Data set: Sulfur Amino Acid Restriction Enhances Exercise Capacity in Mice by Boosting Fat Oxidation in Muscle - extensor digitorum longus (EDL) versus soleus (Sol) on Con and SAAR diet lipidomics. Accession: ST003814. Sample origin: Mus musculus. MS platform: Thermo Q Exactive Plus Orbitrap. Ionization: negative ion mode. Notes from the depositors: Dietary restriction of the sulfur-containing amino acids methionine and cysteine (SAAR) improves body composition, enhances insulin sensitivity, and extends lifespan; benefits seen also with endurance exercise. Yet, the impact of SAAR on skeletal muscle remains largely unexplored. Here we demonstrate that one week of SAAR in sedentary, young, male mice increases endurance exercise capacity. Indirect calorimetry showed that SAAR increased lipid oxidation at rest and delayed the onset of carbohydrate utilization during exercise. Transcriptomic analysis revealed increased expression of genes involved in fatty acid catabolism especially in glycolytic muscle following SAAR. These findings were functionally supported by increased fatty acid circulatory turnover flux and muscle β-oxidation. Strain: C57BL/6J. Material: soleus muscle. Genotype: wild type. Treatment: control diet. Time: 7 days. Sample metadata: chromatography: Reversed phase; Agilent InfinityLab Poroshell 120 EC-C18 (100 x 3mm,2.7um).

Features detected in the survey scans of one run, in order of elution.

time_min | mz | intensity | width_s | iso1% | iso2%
6.11 | 557.238 | 4.9e5 | 59 | - | -
6.11 | 212.137 | 1.6e5 | 14 | - | -
6.11 | 303.160 | 1.5e5 | 14 | - | -
6.11 | 411.203 | 1.3e5 | 39 | - | -
6.11 | 333.171 | 1.3e5 | 20 | - | -
6.13 | 489.235 | 6.1e5 | 64 | - | -
6.13 | 283.155 | 5.2e5 | 64 | - | -
6.13 | 201.150 | 3.2e5 | 14 | - | -
6.13 | 235.098 | 2.8e5 | 35 | - | -
6.13 | 331.155 | 2.3e5 | 20 | - | -
6.13 | 610.063 | 1.9e5 | 11 | - | -
6.13 | 541.224 | 1.6e5 | 22 | - | -
6.13 | 447.260 | 1.5e5 | 11 | - | -
6.13 | 568.306 | 1.2e5 | 15 | - | -
6.13 | 631.334 | 1.1e5 | 7 | - | -
6.15 | 483.201 | 4.2e5 | 59 | - | -
6.15 | 535.311 | 1.4e5 | 14 | - | -
6.18 | 499.196 | 6.0e5 | 24 | - | -
6.18 | 473.986 | 5.2e5 | 17 | - | -
6.18 | 221.082 | 4.5e5 | 20 | - | -
6.18 | 600.251 | 3.6e5 | 25 | - | -
6.18 | 357.135 | 2.7e5 | 10 | - | -
6.18 | 685.330 | 2.5e5 | 18 | - | -
6.20 | 573.233 | 5.1e5 | 21 | - | -
6.20 | 475.983 | 5.1e5 | 15 | - | -
6.20 | 611.293 | 4.9e5 | 24 | - | -
6.20 | 526.215 | 3.4e5 | 24 | - | -
6.20 | 345.228 | 3.4e5 | 29 | - | -
6.20 | 510.219 | 2.8e5 | 38 | - | -
6.20 | 403.234 | 2.2e5 | 60 | - | -
6.20 | 501.193 | 2.2e5 | 15 | - | -
6.20 | 259.155 | 2.1e5 | 39 | - | -
6.20 | 608.066 | 1.9e5 | 14 | - | -
6.20 | 674.288 | 1.7e5 | 18 | - | -
6.20 | 395.148 | 1.7e5 | 11 | - | -
6.20 | 477.980 | 1.6e5 | 7 | - | -
6.22 | 877.429 | 9.2e5 | 13 | 42 | -
6.22 | 285.171 | 7.9e5 | 25 | - | -
6.22 | 537.256 | 7.1e5 | 22 | - | -
6.22 | 839.368 | 4.7e5 | 10 | - | -
6.22 | 951.466 | 3.2e5 | 8 | - | -
6.22 | 647.269 | 3.1e5 | 14 | - | -
6.22 | 425.219 | 2.9e5 | 43 | - | -
6.22 | 841.369 | 2.1e5 | 7 | - | -
6.22 | 575.229 | 1.7e5 | 14 | - | -
6.25 | 255.160 | 6.6e5 | 50 | - | -
6.25 | 792.351 | 4.1e5 | 11 | 41 | -
6.25 | 783.402 | 3.9e5 | 28 | - | -
6.25 | 767.371 | 2.5e5 | 45 | - | -
6.27 | 579.303 | 7.3e5 | 62 | - | -
6.27 | 709.366 | 6.1e5 | 26 | 40 | -
6.27 | 653.340 | 5.7e5 | 57 | - | -
6.27 | 411.179 | 3.6e5 | 11 | - | -
6.27 | 737.322 | 3.4e5 | 15 | - | -
6.27 | 711.381 | 2.9e5 | 46 | - | -
6.27 | 818.157 | 2.3e5 | 13 | - | -
6.27 | 463.257 | 2.2e5 | 41 | - | -
6.27 | 816.160 | 2.1e5 | 8 | - | -
6.27 | 857.439 | 2.1e5 | 14 | - | -
6.27 | 785.418 | 1.6e5 | 29 | - | -
6.29 | 861.434 | 7.9e5 | 13 | 41 | -
6.29 | 635.329 | 7.8e5 | 25 | 40 | -
6.29 | 742.123 | 5.8e5 | 11 | - | -
6.29 | 744.120 | 5.6e5 | 10 | - | -
6.29 | 463.220 | 5.6e5 | 31 | - | -
6.29 | 490.018 | 5.2e5 | 11 | - | -
6.29 | 492.015 | 4.6e5 | 11 | - | -
6.29 | 785.381 | 4.4e5 | 22 | - | -
6.29 | 663.285 | 4.0e5 | 11 | - | -
6.29 | 519.245 | 4.0e5 | 69 | - | -
6.29 | 693.334 | 3.5e5 | 45 | - | -
6.29 | 566.246 | 3.0e5 | 43 | - | -
6.29 | 745.343 | 2.6e5 | 28 | - | -
6.29 | 355.177 | 2.5e5 | 85 | - | -
6.29 | 695.274 | 2.4e5 | 6 | - | -
6.29 | 373.223 | 1.6e5 | 46 | - | -
6.32 | 671.307 | 4.9e5 | 22 | - | -
6.32 | 563.307 | 4.8e5 | 69 | - | -
6.32 | 693.371 | 4.4e5 | 31 | - | -
6.32 | 637.344 | 4.0e5 | 55 | - | -
6.32 | 341.161 | 3.8e5 | 33 | - | -
6.32 | 823.371 | 3.7e5 | 11 | - | -
6.32 | 603.301 | 3.4e5 | 60 | - | -
6.32 | 559.276 | 3.0e5 | 57 | - | -
6.32 | 767.408 | 3.0e5 | 39 | - | -
6.32 | 707.350 | 2.6e5 | 60 | - | -
6.32 | 765.391 | 2.6e5 | 42 | - | -
6.32 | 653.300 | 2.5e5 | 52 | - | -
6.32 | 935.470 | 2.4e5 | 8 | - | -
6.32 | 455.229 | 2.1e5 | 61 | - | -
6.32 | 727.335 | 2.0e5 | 19 | - | -
6.32 | 841.444 | 2.0e5 | 18 | - | -
6.34 | 749.337 | 8.9e5 | 14 | 36 | 59
6.34 | 711.344 | 5.7e5 | 25 | 40 | -
6.34 | 593.282 | 5.5e5 | 42 | - | -
6.34 | 619.334 | 4.9e5 | 36 | - | -
6.34 | 795.439 | 3.4e5 | 10 | - | -
6.34 | 633.313 | 3.1e5 | 57 | - | -
6.34 | 698.328 | 3.1e5 | 40 | - | -
6.34 | 621.350 | 2.9e5 | 49 | - | -
6.34 | 679.319 | 2.9e5 | 57 | - | -
6.34 | 575.271 | 2.8e5 | 56 | - | -
6.34 | 580.306 | 2.7e5 | 55 | - | -
6.34 | 553.249 | 2.3e5 | 15 | - | -
6.34 | 565.322 | 2.3e5 | 52 | - | -
6.34 | 859.416 | 2.2e5 | 17 | - | -
6.34 | 723.345 | 2.2e5 | 21 | - | -
6.34 | 772.365 | 2.2e5 | 14 | - | -
6.34 | 825.375 | 2.1e5 | 11 | - | -
6.34 | 639.284 | 2.1e5 | 28 | - | -
6.34 | 643.274 | 2.1e5 | 24 | - | -
6.34 | 596.299 | 2.1e5 | 55 | - | -
6.34 | 781.387 | 2.0e5 | 38 | - | -
6.36 | 721.402 | 8.2e5 | 10 | 42 | -
6.36 | 637.308 | 7.5e5 | 22 | 37 | -
6.36 | 668.086 | 6.8e5 | 13 | - | -
6.36 | 670.083 | 6.2e5 | 14 | - | -
6.36 | 399.239 | 4.7e5 | 67 | - | -
6.36 | 776.356 | 4.1e5 | 13 | - | -
6.36 | 677.340 | 3.7e5 | 47 | - | -
6.36 | 445.245 | 3.6e5 | 73 | - | -
6.36 | 415.234 | 3.4e5 | 97 | - | -
6.36 | 658.294 | 3.3e5 | 56 | - | -
6.36 | 617.317 | 3.0e5 | 53 | - | -
6.36 | 547.311 | 2.7e5 | 73 | - | -
6.36 | 670.295 | 2.3e5 | 17 | - | -
6.36 | 695.386 | 1.7e5 | 26 | - | -
6.39 | 702.319 | 8.8e5 | 17 | 39 | -
6.39 | 563.272 | 8.8e5 | 60 | - | -
6.39 | 561.292 | 7.1e5 | 32 | - | -
6.39 | 286.145 | 5.4e5 | 13 | - | -
6.39 | 341.197 | 5.3e5 | 63 | - | -
6.39 | 425.159 | 4.6e5 | 15 | - | -
6.39 | 459.261 | 4.4e5 | 71 | - | -
6.39 | 603.338 | 4.3e5 | 17 | - | -
6.39 | 619.296 | 4.1e5 | 49 | - | -
6.39 | 257.140 | 4.0e5 | 50 | - | -
6.39 | 327.182 | 3.9e5 | 52 | - | -
6.39 | 621.239 | 3.4e5 | 8 | - | -
6.39 | 605.281 | 3.3e5 | 50 | - | -
6.39 | 548.280 | 3.3e5 | 49 | - | -
6.39 | 413.219 | 3.2e5 | 87 | - | -
6.39 | 443.229 | 3.1e5 | 73 | - | -
6.39 | 271.155 | 2.8e5 | 74 | - | -
6.39 | 677.375 | 2.6e5 | 43 | - | -
6.39 | 771.361 | 2.4e5 | 53 | - | -
6.39 | 461.277 | 2.4e5 | 68 | - | -
6.39 | 716.336 | 2.4e5 | 68 | - | -
6.39 | 596.257 | 2.4e5 | 35 | - | -
6.39 | 645.311 | 2.3e5 | 39 | - | -
6.39 | 287.150 | 2.2e5 | 31 | - | -
6.39 | 557.297 | 2.1e5 | 13 | - | -
6.39 | 700.339 | 2.0e5 | 17 | - | -
6.39 | 669.292 | 2.0e5 | 24 | - | -
6.39 | 758.346 | 2.0e5 | 11 | - | -
6.39 | 919.474 | 2.0e5 | 13 | - | -
6.39 | 721.327 | 1.9e5 | 17 | - | -
6.41 | 487.255 | 7.5e5 | 22 | - | -
6.41 | 427.234 | 5.3e5 | 17 | - | -
6.41 | 457.245 | 3.7e5 | 74 | - | -
6.41 | 545.259 | 3.6e5 | 39 | - | -
6.41 | 551.307 | 3.3e5 | 52 | - | -
6.41 | 371.208 | 2.8e5 | 84 | - | -
6.41 | 529.242 | 2.4e5 | 10 | - | -
6.41 | 399.203 | 2.4e5 | 84 | - | -
6.41 | 809.380 | 2.3e5 | 15 | - | -
6.41 | 577.323 | 1.9e5 | 61 | - | -
6.41 | 749.397 | 1.8e5 | 46 | - | -
6.43 | 771.402 | 9.3e5 | 19 | 37 | -
6.43 | 511.276 | 8.3e5 | 11 | 28 | -
6.43 | 506.013 | 3.7e5 | 10 | - | -
6.43 | 585.311 | 3.6e5 | 11 | - | -
6.43 | 479.251 | 3.2e5 | 21 | - | -
6.43 | 760.361 | 2.6e5 | 13 | - | -
6.43 | 427.174 | 2.6e5 | 7 | - | -
6.43 | 649.308 | 2.5e5 | 57 | - | -
6.43 | 403.271 | 2.0e5 | 8 | - | -
6.46 | 517.266 | 6.3e5 | 64 | - | -
6.46 | 383.172 | 5.2e5 | 10 | - | -
6.46 | 545.297 | 4.7e5 | 52 | - | -
6.46 | 649.345 | 4.4e5 | 52 | - | -
6.46 | 845.438 | 4.3e5 | 19 | - | -
6.46 | 385.224 | 3.9e5 | 61 | - | -
6.46 | 647.365 | 3.9e5 | 17 | - | -
6.46 | 265.108 | 3.7e5 | 14 | - | -
6.46 | 597.313 | 3.7e5 | 31 | - | -
6.46 | 508.009 | 3.5e5 | 8 | - | -
6.46 | 610.273 | 3.3e5 | 33 | - | -
6.46 | 547.253 | 3.2e5 | 8 | - | -
6.46 | 735.343 | 3.1e5 | 36 | - | -
6.46 | 606.322 | 2.9e5 | 46 | - | -
6.46 | 573.291 | 2.8e5 | 64 | - | -
6.46 | 596.047 | 2.8e5 | 7 | - | -
6.46 | 594.050 | 2.8e5 | 6 | - | -
6.46 | 581.317 | 2.7e5 | 18 | - | -
6.46 | 723.381 | 2.6e5 | 56 | - | -
6.46 | 594.279 | 2.4e5 | 57 | - | -
6.46 | 604.263 | 2.1e5 | 13 | - | -
6.46 | 361.142 | 2.1e5 | 17 | - | -
6.46 | 475.217 | 2.1e5 | 13 | - | -
6.46 | 626.305 | 2.0e5 | 75 | - | -
6.46 | 485.217 | 2.0e5 | 11 | - | -
6.46 | 569.239 | 1.9e5 | 36 | - | -
6.48 | 473.240 | 8.8e5 | 24 | 28 | -
6.48 | 554.246 | 8.4e5 | 15 | 34 | -
6.48 | 531.281 | 7.0e5 | 52 | - | -
6.48 | 659.308 | 6.9e5 | 28 | 48 | 55
6.48 | 523.276 | 6.0e5 | 21 | - | -
6.48 | 323.150 | 5.9e5 | 15 | - | -
6.48 | 733.343 | 4.5e5 | 17 | - | -
6.48 | 473.216 | 4.4e5 | 11 | - | -
6.48 | 351.182 | 4.4e5 | 43 | - | -
6.48 | 663.324 | 4.2e5 | 49 | - | -
6.48 | 686.325 | 4.1e5 | 32 | - | -
6.48 | 479.214 | 3.9e5 | 10 | - | -
6.48 | 589.286 | 3.5e5 | 66 | - | -
6.48 | 237.113 | 3.4e5 | 22 | - | -
6.48 | 991.497 | 3.0e5 | 14 | - | -
6.48 | 523.232 | 2.8e5 | 21 | - | -
6.48 | 691.356 | 2.7e5 | 50 | - | -
6.48 | 221.118 | 2.6e5 | 11 | - | -
6.48 | 829.442 | 2.2e5 | 22 | - | -
6.48 | 559.253 | 2.1e5 | 7 | - | -
6.48 | 367.177 | 2.1e5 | 22 | - | -
6.48 | 305.140 | 1.8e5 | 31 | - | -
6.48 | 501.234 | 1.7e5 | 15 | - | -
6.50 | 437.240 | 8.2e5 | 13 | - | -
6.50 | 583.254 | 7.1e5 | 25 | - | -
6.50 | 507.281 | 4.3e5 | 56 | - | -
6.50 | 755.407 | 4.1e5 | 35 | - | -
6.50 | 267.124 | 3.8e5 | 17 | - | -
6.50 | 419.230 | 3.6e5 | 70 | - | -
6.50 | 529.264 | 3.1e5 | 60 | - | -
6.50 | 687.361 | 3.0e5 | 7 | - | -
6.50 | 503.287 | 2.9e5 | 64 | - | -
6.50 | 661.344 | 2.9e5 | 49 | - | -
6.50 | 381.193 | 2.7e5 | 64 | - | -
6.50 | 387.239 | 2.6e5 | 36 | - | -
6.50 | 631.334 | 2.1e5 | 60 | - | -
6.50 | 335.149 | 1.8e5 | 7 | - | -
6.50 | 475.292 | 1.6e5 | 25 | - | -
6.52 | 549.256 | 9.5e5 | 22 | 34 | -
6.52 | 313.202 | 8.2e5 | 22 | - | -
6.52 | 917.460 | 6.4e5 | 15 | 49 | -
6.52 | 339.218 | 4.6e5 | 70 | - | -
6.52 | 697.328 | 4.1e5 | 28 | - | -
6.52 | 449.240 | 3.9e5 | 21 | - | -
6.52 | 501.271 | 3.5e5 | 66 | - | -
6.52 | 325.145 | 3.4e5 | 8 | - | -
6.52 | 699.337 | 3.0e5 | 39 | - | -
6.52 | 717.346 | 2.2e5 | 29 | - | -
6.55 | 605.318 | 8.4e5 | 46 | - | -
6.55 | 355.213 | 5.2e5 | 45 | - | -
6.55 | 477.271 | 3.7e5 | 66 | - | -
6.55 | 409.224 | 3.3e5 | 41 | - | -
6.55 | 879.398 | 3.2e5 | 15 | - | -
6.55 | 359.208 | 3.2e5 | 49 | - | -
6.55 | 387.203 | 3.0e5 | 74 | - | -
6.55 | 587.306 | 2.9e5 | 47 | - | -
6.55 | 587.265 | 2.6e5 | 54 | - | -
6.55 | 569.317 | 2.6e5 | 8 | - | -
6.55 | 337.166 | 2.2e5 | 42 | - | -
6.57 | 585.270 | 6.4e5 | 57 | - | -
6.57 | 641.297 | 4.9e5 | 47 | - | -
6.57 | 371.244 | 4.6e5 | 50 | - | -
6.57 | 287.187 | 3.5e5 | 42 | - | -
6.57 | 721.366 | 3.2e5 | 67 | - | -
6.57 | 668.315 | 2.8e5 | 52 | - | -
6.57 | 975.503 | 2.6e5 | 17 | - | -
6.57 | 273.207 | 1.9e5 | 8 | - | -
6.57 | 738.361 | 1.6e5 | 14 | - | -
6.59 | 275.166 | 6.9e5 | 14 | - | -
6.59 | 755.371 | 6.4e5 | 15 | 46 | 28
6.59 | 295.192 | 5.8e5 | 31 | - | -
6.59 | 681.370 | 5.7e5 | 40 | 46 | -
6.59 | 265.181 | 4.5e5 | 34 | - | -
6.59 | 612.289 | 4.1e5 | 56 | - | -
6.59 | 747.320 | 3.5e5 | 24 | - | -
6.59 | 219.103 | 3.2e5 | 11 | - | -
6.59 | 433.209 | 3.2e5 | 13 | - | -
6.59 | 379.176 | 2.7e5 | 35 | - | -
6.59 | 793.386 | 2.5e5 | 35 | - | -
6.59 | 773.373 | 2.2e5 | 35 | - | -
6.59 | 445.210 | 2.1e5 | 11 | - | -
6.59 | 511.254 | 1.8e5 | 8 | - | -
6.59 | 373.224 | 1.8e5 | 31 | - | -
6.59 | 512.235 | 1.7e5 | 7 | - | -
6.62 | 805.363 | 6.1e5 | 17 | 45 | 40
6.62 | 411.239 | 5.8e5 | 32 | - | -
6.62 | 313.166 | 4.1e5 | 35 | - | -
6.62 | 421.245 | 4.0e5 | 25 | - | -
6.62 | 832.382 | 2.7e5 | 14 | - | -
6.62 | 543.281 | 2.4e5 | 60 | - | -
6.62 | 363.204 | 2.0e5 | 7 | - | -
6.62 | 739.411 | 1.8e5 | 28 | - | -
6.62 | 211.098 | 1.8e5 | 14 | - | -
6.62 | 823.434 | 1.5e5 | 8 | - | -
6.64 | 533.297 | 7.7e5 | 52 | 29 | -
6.64 | 827.429 | 7.6e5 | 25 | 42 | -
6.64 | 607.334 | 7.4e5 | 45 | 32 | -
6.64 | 673.285 | 7.1e5 | 18 | 35 | 29
6.64 | 495.281 | 4.5e5 | 18 | - | -
6.64 | 901.465 | 4.4e5 | 24 | 50 | -
6.64 | 739.375 | 3.5e5 | 43 | 49 | -
6.64 | 647.329 | 3.4e5 | 63 | - | -
6.64 | 735.381 | 3.3e5 | 61 | - | -
6.64 | 509.216 | 2.8e5 | 66 | - | -
6.64 | 429.250 | 2.7e5 | 73 | - | -
6.64 | 863.403 | 2.5e5 | 20 | - | -
6.64 | 593.318 | 2.5e5 | 82 | - | -
6.64 | 401.255 | 2.4e5 | 71 | - | -
6.64 | 753.354 | 2.3e5 | 36 | - | -
6.64 | 469.245 | 2.0e5 | 81 | - | -
6.64 | 726.358 | 1.8e5 | 32 | - | -
6.64 | 795.439 | 1.7e5 | 35 | - | -
6.64 | 235.171 | 1.6e5 | 8 | - | -
6.66 | 731.327 | 9.0e5 | 17 | 37 | 32
6.66 | 301.166 | 5.2e5 | 28 | - | -
6.66 | 663.360 | 4.9e5 | 46 | 39 | -
6.66 | 789.368 | 4.2e5 | 31 | - | -
6.66 | 471.260 | 4.0e5 | 47 | - | -
6.66 | 357.192 | 3.9e5 | 80 | - | -
6.66 | 455.266 | 3.3e5 | 53 | - | -
6.66 | 751.376 | 3.1e5 | 47 | - | -
6.66 | 700.305 | 3.1e5 | 28 | - | -
6.66 | 383.208 | 3.0e5 | 74 | - | -
6.66 | 329.197 | 2.8e5 | 47 | - | -
6.66 | 643.311 | 2.8e5 | 49 | - | -
6.66 | 293.140 | 2.7e5 | 34 | - | -
6.66 | 811.396 | 2.5e5 | 28 | - | -
6.66 | 405.182 | 2.4e5 | 6 | - | -
6.66 | 538.251 | 2.4e5 | 17 | - | -
6.66 | 665.375 | 2.2e5 | 43 | - | -
6.66 | 571.312 | 2.2e5 | 46 | - | -
6.66 | 453.250 | 1.9e5 | 46 | - | -
6.66 | 596.294 | 1.8e5 | 13 | - | -
6.66 | 303.124 | 1.7e5 | 11 | - | -
6.66 | 899.449 | 1.7e5 | 13 | - | -
6.69 | 325.166 | 8.6e5 | 50 | 18 | 25
6.69 | 453.190 | 5.2e5 | 10 | - | -
6.69 | 267.160 | 5.0e5 | 57 | - | -
6.69 | 315.182 | 5.0e5 | 39 | - | -
6.69 | 715.332 | 4.9e5 | 39 | - | -
6.69 | 435.224 | 4.4e5 | 11 | - | -
6.69 | 811.434 | 4.3e5 | 35 | 36 | -
6.69 | 758.347 | 4.2e5 | 17 | 38 | -
6.69 | 413.255 | 4.2e5 | 53 | - | -
6.69 | 441.250 | 3.2e5 | 47 | - | -
6.69 | 625.303 | 3.1e5 | 52 | - | -
6.69 | 885.471 | 2.9e5 | 28 | - | -
6.69 | 601.322 | 2.8e5 | 21 | - | -
6.69 | 415.271 | 2.6e5 | 54 | - | -
6.69 | 795.402 | 2.5e5 | 49 | - | -
6.69 | 429.286 | 2.4e5 | 57 | - | -
6.69 | 825.412 | 2.3e5 | 47 | - | -
6.69 | 633.350 | 2.3e5 | 54 | - | -
6.69 | 675.361 | 2.0e5 | 24 | - | -
6.69 | 497.276 | 2.0e5 | 38 | - | -
6.69 | 359.244 | 1.9e5 | 28 | - | -
6.69 | 349.166 | 1.8e5 | 42 | - | -
6.69 | 513.230 | 1.7e5 | 13 | - | -
6.69 | 511.292 | 1.5e5 | 42 | - | -
6.71 | 753.392 | 9.5e5 | 35 | 40 | -
6.71 | 519.282 | 6.7e5 | 61 | 26 | -
6.71 | 665.339 | 6.7e5 | 49 | 41 | -
6.71 | 575.308 | 5.1e5 | 50 | - | -
6.71 | 381.229 | 4.9e5 | 31 | - | -
6.71 | 589.323 | 4.6e5 | 47 | 33 | -
6.71 | 457.281 | 3.9e5 | 52 | - | -
6.71 | 591.339 | 3.7e5 | 42 | - | -
6.71 | 363.182 | 3.6e5 | 45 | - | -
6.71 | 515.286 | 3.4e5 | 61 | - | -
6.71 | 265.144 | 2.8e5 | 22 | - | -
6.71 | 705.371 | 2.2e5 | 54 | - | -
6.71 | 957.491 | 2.2e5 | 20 | - | -
6.71 | 816.388 | 2.1e5 | 17 | - | -
6.71 | 557.297 | 2.0e5 | 32 | - | -
6.71 | 515.248 | 1.8e5 | 15 | - | -
6.71 | 791.369 | 1.7e5 | 11 | - | -
6.71 | 787.353 | 1.7e5 | 28 | - | -
6.73 | 657.290 | 8.4e5 | 17 | - | -
6.73 | 311.187 | 6.1e5 | 41 | - | -
6.73 | 365.197 | 5.1e5 | 71 | - | -
6.73 | 737.397 | 5.1e5 | 43 | - | -
6.73 | 309.135 | 3.7e5 | 11 | - | -
6.73 | 742.352 | 2.9e5 | 42 | - | -
6.73 | 559.313 | 2.5e5 | 57 | - | -
6.73 | 513.270 | 2.5e5 | 70 | - | -
6.73 | 479.287 | 2.3e5 | 21 | - | -
6.73 | 425.255 | 2.1e5 | 56 | - | -
6.73 | 779.408 | 2.1e5 | 36 | - | -
6.73 | 665.303 | 2.1e5 | 10 | - | -
6.73 | 719.386 | 2.0e5 | 47 | - | -
6.73 | 557.334 | 2.0e5 | 45 | - | -
6.73 | 809.380 | 1.7e5 | 13 | - | -
6.73 | 807.403 | 1.6e5 | 27 | - | -
6.76 | 599.248 | 8.4e5 | 14 | 31 | 30
6.76 | 323.187 | 7.6e5 | 22 | - | -
6.76 | 219.176 | 4.8e5 | 13 | - | -
6.76 | 287.223 | 4.7e5 | 22 | - | -
